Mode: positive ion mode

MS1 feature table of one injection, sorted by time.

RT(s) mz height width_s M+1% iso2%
1001 443.332 2.8e1 8 - -
1001 702.672 2.7e1 4 - -
1002 616.576 4.6e1 5 - -
1002 669.594 2.7e1 5 - -
1002 730.692 2.0e1 5 - -
1002 217.108 2.0e1 4 - -
1002 440.362 2.0e1 3 - -
1002 167.035 5.6e1 5 - -
1002 609.605 3.6e1 2 - -
1002 422.335 3.5e1 6 - -
1002 656.603 2.8e1 2 - -
1002 663.465 2.7e1 4 - -
1002 751.500 1.8e1 5 - -
1002 452.377 1.5e1 3 - -
1003 552.541 5.5e1 5 - -
1003 338.344 4.4e1 7 - -
1003 542.556 2.2e1 6 - -
1004 357.256 3.8e1 12 - -
1004 261.145 2.6e1 4 - -
1004 507.455 2.0e1 8 - -
1004 578.554 6.4e1 10 - -
1004 610.174 5.6e1 3 - -
1004 602.557 4.5e1 3 - -
1004 563.515 3.5e1 6 - -
1004 581.581 3.3e1 3 - -
1005 646.618 5.3e1 12 - -
1005 658.598 4.6e1 7 - -
1005 576.542 4.6e1 5 - -
1005 611.177 4.4e1 8 - -
1005 617.561 4.3e1 5 - -
1005 675.642 3.2e1 7 - -
1005 586.514 3.1e1 5 - -
1005 615.534 3.1e1 7 - -
1005 698.656 2.4e1 5 - -
1005 764.544 2.2e1 4 - -
1005 770.702 1.7e1 4 - -
1005 538.520 5.5e1 16 - -
1005 550.524 4.8e1 22 - -
1005 605.576 4.4e1 4 - -
1005 524.507 3.7e1 4 - -
1005 677.654 3.5e1 7 - -
1005 586.527 3.3e1 3 - -
1005 567.565 3.2e1 4 - -
1005 534.479 2.9e1 3 - -
1005 732.663 2.4e1 4 - -
1005 443.338 2.2e1 4 - -
1006 648.630 5.7e1 6 - -
1006 678.649 4.6e1 3 - -
1006 601.530 4.2e1 17 - -
1006 631.576 4.1e1 6 - -
1006 623.615 3.8e1 6 - -
1006 587.520 3.2e1 4 - -
1006 561.503 3.1e1 8 - -
1006 704.673 2.9e1 4 - -
1006 624.194 2.3e1 4 - -
1006 505.444 1.4e1 3 - -
1006 618.578 6.9e1 13 - -
1006 636.626 6.3e1 8 - -
1006 637.638 3.8e1 6 - -
1006 510.487 3.0e1 4 - -
1006 273.169 2.5e1 5 - -
1006 102.085 2.1e1 4 - -
1006 407.322 1.7e1 3 - -
1006 613.179 1.4e1 6 - -
1007 610.183 6.7e1 4 - -
1007 604.569 6.6e1 13 - -
1007 568.572 4.7e1 5 - -
1007 645.582 3.7e1 3 - -
1007 734.727 2.5e1 4 - -
1007 341.259 1.8e1 4 - -
1007 566.548 5.5e1 3 - -
1007 591.554 5.1e1 4 - -
1007 575.518 3.5e1 4 - -
1007 651.655 3.3e1 7 - -
1007 551.527 3.0e1 6 - -
1007 313.243 2.8e1 4 - -
1007 546.494 2.7e1 5 - -
1007 681.632 2.6e1 3 - -
1007 751.519 2.5e1 5 - -
1007 408.364 1.7e1 6 - -
1008 590.557 6.9e1 9 - -
1008 582.590 6.2e1 15 - -
1008 635.612 5.7e1 10 - -
1008 676.662 5.6e1 3 - -
1008 596.595 5.2e1 4 - -
1008 536.505 4.6e1 4 - -
1008 647.608 4.6e1 6 - -
1008 577.534 3.8e1 17 - -
1008 657.590 3.2e1 2 - -
1008 606.572 7.3e1 4 - -
1008 661.616 4.4e1 6 - -
1008 146.980 3.9e1 4 - -
1008 522.484 3.7e1 6 - -
1008 563.519 3.2e1 3 - -
1009 622.617 7.0e1 13 - -
1009 616.564 5.5e1 6 - -
1009 564.545 5.0e1 5 - -
1009 588.532 4.4e1 13 - -
1009 534.490 3.2e1 4 - -
1009 638.211 1.6e1 5 - -
1009 700.623 4.8e1 6 - -
1009 744.667 2.9e1 3 - -
1009 649.507 2.0e1 8 - -
1009 653.667 1.9e1 5 - -
1010 648.630 6.2e1 5 - -
1010 630.583 5.0e1 5 - -
1010 595.590 4.3e1 8 - -
1010 690.682 3.5e1 6 - -
1010 508.479 3.1e1 6 - -
1010 664.660 5.4e1 5 - -
1010 610.606 5.3e1 9 - -
1010 595.581 4.3e1 6 - -
1010 675.648 3.8e1 5 - -
1010 689.657 3.2e1 3 - -
1010 559.482 3.0e1 3 - -
1010 639.644 2.8e1 13 - -
1011 414.273 5.3e1 3 - -
1011 684.624 3.1e1 5 - -
1011 560.512 2.9e1 4 - -
1011 528.414 2.4e1 3 - -
1011 617.566 4.9e1 11 - -
1011 443.320 3.4e1 3 - -
1011 589.537 3.3e1 9 - -
1011 671.596 3.1e1 4 - -
1011 102.089 1.7e1 4 - -
1011 499.397 1.4e1 5 - -
1012 393.300 5.2e1 9 - -
1012 567.536 5.0e1 5 - -
1012 628.550 4.3e1 6 - -
1012 574.525 3.9e1 6 - -
1012 250.184 2.1e1 4 - -
1012 714.684 2.0e1 5 - -
1012 645.599 3.7e1 6 - -
1012 573.499 3.5e1 6 - -
1012 518.457 2.3e1 5 - -
1012 709.652 2.2e1 8 - -
1012 577.379 1.5e1 4 - -
1013 576.535 5.4e1 21 - -
1013 631.586 4.5e1 6 - -
1013 626.630 3.6e1 8 - -
1013 112.088 1.6e1 3 - -
1013 568.574 4.9e1 5 - -
1013 690.669 4.1e1 6 - -
1013 520.478 2.7e1 10 - -
1013 265.961 1.7e1 5 - -
1014 552.534 6.5e1 8 - -
1014 565.539 4.7e1 11 - -
1014 600.538 3.4e1 5 - -
1014 549.504 3.0e1 17 - -
1014 429.308 2.9e1 4 - -
1014 559.493 2.7e1 10 - -
1014 605.560 5.0e1 11 - -
1014 551.526 3.2e1 4 - -
1014 763.517 2.9e1 3 - -
1014 561.517 2.9e1 5 - -
1015 662.638 6.5e1 23 - -
1015 547.480 3.0e1 10 - -
1015 532.484 2.6e1 6 - -
1015 313.238 2.6e1 9 - -
1015 217.102 2.4e1 7 - -
1015 508.489 2.4e1 4 - -
1015 590.563 5.5e1 4 - -
1015 550.522 5.2e1 11 - -
1015 149.022 2.5e1 6 - -
1016 578.558 7.7e1 11 - -
1016 564.542 6.5e1 6 - -
1016 644.589 5.3e1 10 - -
1016 649.622 5.0e1 5 - -
1016 182.188 4.8e1 16 - -
1016 658.604 4.4e1 9 - -
1016 573.488 4.4e1 4 - -
1016 524.507 3.8e1 4 - -
1016 539.530 2.9e1 5 - -
1016 630.582 5.9e1 6 - -
1016 401.290 5.1e1 7 - -
1016 635.612 5.0e1 4 - -
1016 658.612 4.7e1 5 - -
1016 643.577 3.6e1 5 - -
1016 712.649 3.5e1 5 - -
1016 539.519 3.3e1 5 - -
1017 647.616 4.9e1 4 - -
1017 554.552 4.2e1 10 - -
1017 551.509 4.1e1 5 - -
1017 512.514 3.4e1 3 - -
1017 750.494 2.3e1 3 - -
1017 556.569 2.3e1 4 - -
1017 607.579 6.0e1 4 - -
1017 650.637 5.7e1 5 - -
1017 652.639 5.2e1 4 - -
1017 537.160 4.2e1 4 - -
1017 548.513 4.1e1 11 - -
1017 716.691 3.1e1 6 - -
1017 440.350 1.9e1 6 - -
1018 536.163 6.4e1 5 76 -
1018 660.632 5.5e1 5 - -
1018 577.534 4.2e1 6 - -
1018 642.579 4.2e1 9 - -
1018 656.583 3.9e1 7 - -
1018 587.509 3.8e1 6 - -
1018 592.572 7.6e1 14 - -
1018 594.583 7.6e1 8 - -
1018 591.551 4.6e1 9 - -
1018 657.593 4.5e1 7 - -
1018 535.480 3.4e1 8 - -
1018 685.602 2.8e1 6 - -
1018 726.664 1.9e1 5 - -
1018 473.323 1.7e1 3 - -
1019 582.579 5.6e1 5 - -
1019 568.561 5.5e1 5 - -
1019 595.577 4.6e1 4 - -
1019 611.611 3.6e1 5 - -
1019 750.510 2.7e1 3 - -
1019 683.617 2.5e1 4 - -
1019 149.027 2.0e1 5 - -
1019 790.580 1.6e1 3 - -
1019 495.461 1.6e1 6 - -
1019 634.608 7.5e1 6 - -
1019 590.551 5.9e1 8 - -
1019 649.631 4.6e1 4 - -
1019 385.293 3.9e1 5 - -
1019 573.504 3.2e1 4 - -
1019 498.387 1.5e1 4 - -
1020 633.599 5.7e1 9 - -
1020 646.622 5.6e1 3 - -
1020 602.552 5.6e1 4 - -
1020 576.534 5.1e1 4 - -
1020 605.555 4.7e1 5 - -
1020 537.505 3.5e1 5 - -
1020 598.505 3.0e1 3 - -
1020 663.656 2.7e1 4 - -
1020 424.358 1.9e1 5 - -
1020 273.167 1.6e1 3 - -
1020 542.571 1.4e1 5 - -
1020 600.524 3.7e1 5 - -
1020 700.647 3.5e1 5 - -
1020 553.539 3.3e1 4 - -
1020 728.689 3.2e1 4 - -
1020 692.699 3.2e1 6 - -
1020 496.473 2.8e1 8 - -
1020 639.656 2.6e1 5 - -
1020 507.462 2.2e1 5 - -
1021 578.550 6.9e1 3 - -
1021 957.541 6.5e1 3 62 -
1021 566.563 5.8e1 3 - -
1021 624.621 5.4e1 8 - -
1021 706.717 2.5e1 4 - -
1021 112.089 2.3e1 8 - -
1021 582.590 5.0e1 4 - -
1021 627.554 4.1e1 3 - -
1021 487.356 3.6e1 5 - -
1021 572.495 2.9e1 4 - -
1021 664.456 1.8e1 3 - -
1021 596.480 1.6e1 4 - -
1022 193.159 5.5e1 5 - -
1022 390.297 3.6e1 4 - -
1022 685.435 7.6e1 6 - -
1022 374.305 7.6e1 5 - -
1022 284.185 6.1e1 5 - -
1022 619.440 3.9e1 6 - -
1022 361.327 3.8e1 2 - -
1022 198.184 3.7e1 4 - -
1022 366.323 2.0e1 5 - -
1022 754.730 1.5e1 6 - -
1023 339.646 6.1e1 4 - -
1023 226.180 5.5e1 6 - -
1023 282.278 4.9e1 3 - -
1023 686.448 3.8e1 4 - -
1023 629.573 3.4e1 4 - -
1023 555.453 2.2e1 6 - -
1023 893.481 1.8e1 4 - -
1023 175.149 4.2e1 5 - -
1024 650.646 7.4e1 7 - -
1024 674.652 5.4e1 4 - -
1024 610.623 5.2e1 2 - -
1024 341.353 4.5e1 5 - -
1024 671.607 4.0e1 7 - -
1024 655.580 3.1e1 7 - -
1024 249.168 2.9e1 2 - -
1024 853.443 2.1e1 6 - -
1025 593.573 5.6e1 4 - -
1025 644.591 4.7e1 5 - -
1025 579.554 4.4e1 4 - -
1025 702.663 4.0e1 6 - -
1025 682.607 3.4e1 3 - -
1025 577.405 2.6e1 4 - -
1025 548.507 5.5e1 4 - -
1025 933.521 4.3e1 7 - -
1025 600.538 4.3e1 6 - -
1025 643.586 4.2e1 4 - -
1025 653.590 2.6e1 5 - -
1025 506.460 2.0e1 7 - -
1025 584.610 1.8e1 3 - -
1025 105.955 1.4e1 5 - -
1026 596.602 7.6e1 7 44 -
1026 564.545 7.2e1 7 - -
1026 638.649 5.3e1 4 - -
1026 413.268 5.2e1 9 - -
1026 217.108 3.1e1 7 - -
1026 514.519 2.4e1 4 - -
1026 582.579 7.7e1 6 - -
1026 588.541 5.4e1 6 - -
1026 591.547 5.4e1 4 - -
1026 672.625 5.3e1 4 - -
1026 677.664 4.5e1 5 - -
1026 718.678 4.2e1 4 - -
1026 689.671 3.1e1 4 - -
1027 624.627 7.0e1 4 - -
1027 631.577 5.5e1 19 - -
1027 619.590 5.3e1 5 - -
1027 574.515 5.3e1 7 - -
1027 589.531 4.6e1 5 - -
1027 682.634 4.2e1 4 - -
1027 561.501 3.7e1 6 - -
1027 587.514 3.5e1 5 - -
1027 893.470 3.3e1 5 - -
1027 751.524 3.3e1 6 - -
1027 583.598 3.2e1 6 - -
1027 585.488 2.8e1 4 - -
1027 669.609 2.7e1 7 - -
1027 498.487 2.5e1 3 - -
1027 693.696 2.5e1 3 - -
1027 552.539 7.0e1 16 - -
1027 605.572 6.9e1 11 - -
1027 522.493 5.0e1 5 - -
1027 656.596 4.2e1 3 - -
1027 480.437 2.8e1 5 - -
1027 765.536 1.9e1 4 - -
1027 541.430 1.6e1 5 - -
1028 661.618 5.6e1 3 - -
1028 577.534 5.2e1 8 - -
1028 670.603 4.1e1 4 - -
1028 712.653 3.6e1 5 - -
1028 583.589 3.2e1 5 - -
1028 690.678 5.8e1 6 - -
1028 642.574 5.1e1 10 - -
1028 603.550 5.0e1 4 - -
1028 565.533 4.7e1 3 - -
1028 572.500 4.0e1 6 - -
1028 102.129 3.8e1 16 - -
1028 532.479 3.2e1 7 - -
1028 521.470 3.1e1 7 - -
1028 570.583 3.1e1 5 - -
1028 471.347 1.6e1 5 - -
1029 638.626 7.6e1 4 - -
1029 538.524 6.1e1 16 - -
1029 615.549 6.0e1 6 - -
1029 579.558 5.3e1 8 - -
1029 668.634 5.3e1 5 - -
1029 573.492 4.5e1 9 - -
1029 663.467 3.1e1 5 - -
1029 313.233 2.8e1 4 - -
1029 265.962 2.4e1 4 - -
1029 528.541 1.9e1 6 - -
1029 621.591 7.2e1 5 - -
1029 674.641 6.7e1 4 - -
1029 385.290 3.2e1 7 - -
1029 429.308 3.1e1 5 - -
1029 691.507 2.8e1 5 - -
1029 526.430 2.6e1 4 - -
1029 103.957 2.5e1 24 - -
1029 619.438 2.2e1 6 - -
1030 704.680 6.1e1 6 - -
1030 709.661 3.0e1 4 - -
1030 511.490 2.8e1 5 - -
1030 659.614 5.8e1 3 - -
1030 688.651 5.6e1 4 - -
1030 657.593 4.6e1 7 - -
1030 697.643 4.4e1 3 - -
1030 684.633 4.4e1 13 - -
1030 534.493 4.4e1 7 - -
1030 539.527 4.3e1 10 - -
1030 401.290 4.1e1 5 - -
1030 570.595 3.3e1 4 - -
1030 685.635 3.1e1 4 - -
1030 748.741 2.6e1 5 - -
1031 593.572 6.8e1 12 - -
1031 588.536 6.6e1 21 - -
1031 661.629 5.6e1 5 - -
1031 574.524 5.5e1 10 - -
1031 671.619 4.3e1 4 - -
1031 598.513 3.3e1 4 - -
1031 217.100 2.9e1 6 - -
1032 674.626 7.7e1 4 - -
1032 623.608 6.3e1 7 - -
1032 630.580 6.0e1 12 - -
1032 702.673 4.8e1 7 - -
1032 441.304 4.7e1 8 - -
1032 558.484 3.1e1 3 - -
1032 721.561 2.3e1 5 - -
1032 618.591 7.6e1 4 - -
1032 607.587 7.5e1 14 - -
1032 660.623 7.3e1 9 - -
1032 609.602 7.0e1 12 - -
1032 658.606 6.9e1 11 - -
1032 560.503 4.5e1 15 - -
1032 546.480 4.3e1 5 - -
1032 487.369 4.0e1 8 - -
1032 523.495 3.5e1 7 - -
1032 533.459 2.8e1 4 - -
1032 575.387 2.3e1 5 - -
